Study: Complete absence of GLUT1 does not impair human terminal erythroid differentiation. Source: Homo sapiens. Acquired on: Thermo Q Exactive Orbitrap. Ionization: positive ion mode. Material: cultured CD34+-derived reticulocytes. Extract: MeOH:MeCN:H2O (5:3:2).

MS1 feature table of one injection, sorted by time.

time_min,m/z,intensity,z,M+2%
0.87,446.0833,2.6e4,-,-
0.87,185.0418,2.4e4,-,-
0.87,189.0521,2.2e4,-,-
0.87,113.1157,2.2e4,-,-
0.89,182.0810,1.5e5,1,-
0.89,136.0756,8.1e4,-,-
0.89,99.0141,5.2e4,-,-
0.89,174.0816,1.7e4,-,-
0.89,268.1036,6.7e4,-,-
0.89,165.0545,6.5e4,-,-
0.90,153.9977,1.0e5,-,-
0.90,73.0292,2.6e4,-,-
0.90,437.1330,1.9e4,-,-
0.90,72.0690,1.7e4,-,-
0.90,93.6024,1.7e4,-,-
0.90,197.1031,1.4e4,-,-
0.91,213.1230,2.7e4,-,-
0.91,112.9716,1.9e4,-,-
0.92,336.1036,3.8e4,2,-
0.92,130.9818,6.1e4,-,-
0.92,132.0656,1.7e4,-,-
0.92,179.9904,1.6e4,-,-
0.92,225.0867,1.4e4,-,-
0.93,189.1232,2.9e4,-,-
0.93,260.1601,2.5e4,-,-
0.93,139.0024,2.2e4,-,-
0.93,107.0859,1.6e4,-,-
0.93,98.0141,1.4e4,-,-
0.94,199.0752,8.1e4,-,-
0.94,536.1648,2.4e4,-,-
0.94,210.9325,2.4e4,-,-
0.94,176.0374,2.1e4,-,-
0.94,196.1542,1.3e4,-,-
0.94,360.0322,2.3e5,-,-
0.94,223.0634,1.7e5,-,-
0.94,99.0141,7.2e4,-,-
0.94,401.0604,5.1e4,-,-
0.94,392.2870,3.6e4,-,-
0.94,128.0707,2.4e4,-,-
0.94,377.9958,2.1e4,-,-
